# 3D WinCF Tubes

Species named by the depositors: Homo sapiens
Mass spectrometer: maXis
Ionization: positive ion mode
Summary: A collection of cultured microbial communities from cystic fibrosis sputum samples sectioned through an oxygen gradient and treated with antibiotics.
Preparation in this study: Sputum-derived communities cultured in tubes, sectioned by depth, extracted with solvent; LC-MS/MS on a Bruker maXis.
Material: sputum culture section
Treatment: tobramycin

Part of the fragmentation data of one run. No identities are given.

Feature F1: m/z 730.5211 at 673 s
179.099 = 14,
184.071 = 22,
207.132 = 14,
250.143 = 30,
293.172 = 26,
294.130 = 28,
294.176 = 20,
382.219 = 15,
727.516 = 18,
730.520 = 100

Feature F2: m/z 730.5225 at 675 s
184.071 = 54,
250.142 = 51,
293.173 = 80,
294.133 = 22,
297.096 = 19,
340.223 = 18,
532.500 = 20,
727.525 = 28,
728.515 = 19,
730.523 = 100

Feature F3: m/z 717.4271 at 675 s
211.074 = 12,
213.074 = 12,
497.280 = 100,
498.284 = 59,
575.501 = 22,
576.508 = 14,
577.514 = 23,
646.548 = 13,
647.451 = 18,
717.428 = 34

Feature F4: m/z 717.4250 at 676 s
184.072 = 25,
441.221 = 24,
497.280 = 100,
498.284 = 52,
499.297 = 18,
577.519 = 32,
578.521 = 17,
646.548 = 20,
649.468 = 19,
717.426 = 52

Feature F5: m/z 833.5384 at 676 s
109.072 = 26,
111.087 = 17,
184.072 = 31,
277.102 = 20,
295.117 = 53,
355.148 = 18,
770.560 = 21,
830.575 = 100,
831.583 = 78,
833.539 = 71

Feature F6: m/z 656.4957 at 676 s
101.067 = 27,
163.005 = 29,
197.086 = 27,
225.073 = 100,
240.196 = 27,
240.230 = 26,
243.175 = 28,
317.201 = 34,
345.343 = 25,
477.320 = 38

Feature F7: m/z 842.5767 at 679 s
254.161 = 4,
269.101 = 6,
346.166 = 10,
364.180 = 5,
365.189 = 4,
395.166 = 4,
568.998 = 5,
783.563 = 5,
839.614 = 4,
842.574 = 100

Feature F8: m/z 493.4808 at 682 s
97.118 = 14,
166.147 = 13,
186.921 = 14,
245.238 = 16,
269.188 = 27,
381.334 = 71,
382.340 = 29,
382.404 = 15,
383.350 = 13,
493.486 = 100

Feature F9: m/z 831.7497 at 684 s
184.111 = 38,
259.148 = 22,
295.174 = 45,
346.234 = 33,
364.239 = 19,
661.605 = 32,
662.596 = 28,
828.712 = 21,
829.737 = 49,
831.750 = 100

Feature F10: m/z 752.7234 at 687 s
251.139 = 7,
292.205 = 8,
302.194 = 14,
320.208 = 100,
321.213 = 29,
338.225 = 14,
450.377 = 6,
689.643 = 6,
748.657 = 8,
749.664 = 8

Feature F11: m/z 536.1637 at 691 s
147.064 = 28,
225.038 = 25,
281.047 = 57,
282.050 = 22,
282.279 = 32,
283.283 = 21,
299.060 = 100,
300.057 = 29,
301.057 = 28,
344.978 = 22

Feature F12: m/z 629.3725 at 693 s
97.060 = 13,
118.095 = 15,
133.082 = 18,
158.959 = 15,
190.015 = 14,
195.152 = 17,
323.293 = 12,
626.535 = 20,
627.581 = 13,
629.372 = 100

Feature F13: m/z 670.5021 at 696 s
177.071 = 12,
263.206 = 12,
264.274 = 13,
446.259 = 20,
447.249 = 14,
558.379 = 31,
559.379 = 16,
629.375 = 13,
668.605 = 13,
670.503 = 100

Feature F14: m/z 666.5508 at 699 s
121.064 = 12,
202.119 = 17,
204.138 = 67,
264.270 = 12,
276.123 = 100,
277.127 = 21,
294.130 = 27,
446.249 = 25,
558.373 = 34,
663.467 = 12

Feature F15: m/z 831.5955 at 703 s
221.088 = 15,
239.088 = 23,
307.084 = 34,
318.141 = 14,
382.158 = 16,
645.478 = 26,
646.513 = 15,
773.500 = 29,
828.636 = 23,
831.599 = 100

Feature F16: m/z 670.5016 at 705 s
181.046 = 7,
204.140 = 3,
239.092 = 5,
277.123 = 2,
294.136 = 2,
334.121 = 2,
446.249 = 10,
558.377 = 30,
559.377 = 13,
670.501 = 100

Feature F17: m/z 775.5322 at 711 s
125.005 = 7,
184.073 = 15,
204.142 = 6,
221.075 = 7,
265.068 = 10,
308.090 = 6,
663.400 = 11,
773.461 = 10,
773.552 = 9,
775.533 = 100

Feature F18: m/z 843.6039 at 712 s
117.084 = 18,
222.069 = 17,
255.148 = 19,
279.090 = 15,
297.098 = 22,
548.535 = 17,
761.596 = 24,
762.504 = 16,
841.589 = 19,
843.600 = 100

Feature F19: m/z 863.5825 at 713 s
123.043 = 13,
311.109 = 20,
318.912 = 13,
392.727 = 14,
681.812 = 13,
801.542 = 27,
860.605 = 24,
861.569 = 100,
861.655 = 19,
863.583 = 77

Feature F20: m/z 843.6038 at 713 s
151.149 = 15,
297.087 = 13,
309.130 = 23,
557.331 = 15,
662.164 = 14,
775.556 = 13,
776.542 = 17,
841.668 = 14,
841.841 = 15,
843.607 = 100

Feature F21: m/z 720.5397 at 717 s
135.113 = 21,
234.147 = 19,
452.301 = 37,
542.510 = 23,
565.115 = 19,
577.512 = 27,
578.520 = 30,
608.414 = 38,
609.429 = 38,
720.543 = 100

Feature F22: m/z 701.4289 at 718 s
184.073 = 21,
279.196 = 11,
299.065 = 13,
335.225 = 10,
355.070 = 16,
441.198 = 11,
631.491 = 10,
645.368 = 100,
646.370 = 37,
647.376 = 15

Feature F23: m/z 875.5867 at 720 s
209.132 = 11,
305.116 = 11,
324.121 = 22,
325.121 = 13,
670.758 = 9,
808.590 = 20,
813.615 = 10,
872.624 = 67,
873.627 = 40,
875.581 = 100

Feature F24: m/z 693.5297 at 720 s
149.094 = 16,
184.891 = 14,
322.156 = 15,
443.657 = 15,
455.199 = 18,
511.262 = 20,
623.383 = 27,
624.384 = 27,
691.448 = 16,
693.525 = 100

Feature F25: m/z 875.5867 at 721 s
124.086 = 9,
323.111 = 10,
324.119 = 12,
380.165 = 11,
809.578 = 9,
812.616 = 12,
872.624 = 69,
872.750 = 10,
873.622 = 38,
875.581 = 100

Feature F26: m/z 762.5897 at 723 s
145.094 = 10,
164.005 = 15,
184.072 = 100,
186.079 = 11,
603.527 = 12,
604.467 = 11,
758.562 = 16,
758.607 = 11,
759.597 = 19,
762.591 = 14

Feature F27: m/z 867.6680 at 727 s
277.108 = 11,
323.114 = 100,
324.119 = 13,
360.141 = 11,
362.160 = 23,
378.153 = 11,
380.173 = 18,
397.181 = 13,
436.234 = 12,
509.321 = 14

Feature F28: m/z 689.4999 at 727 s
195.080 = 14,
233.041 = 14,
319.215 = 18,
320.228 = 14,
323.287 = 14,
377.264 = 16,
521.316 = 14,
577.369 = 21,
687.469 = 14,
689.499 = 100

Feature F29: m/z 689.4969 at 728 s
176.094 = 17,
241.079 = 13,
577.376 = 31,
578.373 = 18,
586.437 = 15,
619.531 = 16,
630.514 = 13,
649.035 = 13,
686.635 = 14,
689.497 = 100

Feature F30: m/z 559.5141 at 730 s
120.076 = 14,
162.050 = 14,
265.099 = 13,
265.708 = 18,
285.297 = 13,
340.241 = 14,
342.861 = 14,
504.482 = 14,
556.482 = 16,
559.518 = 100
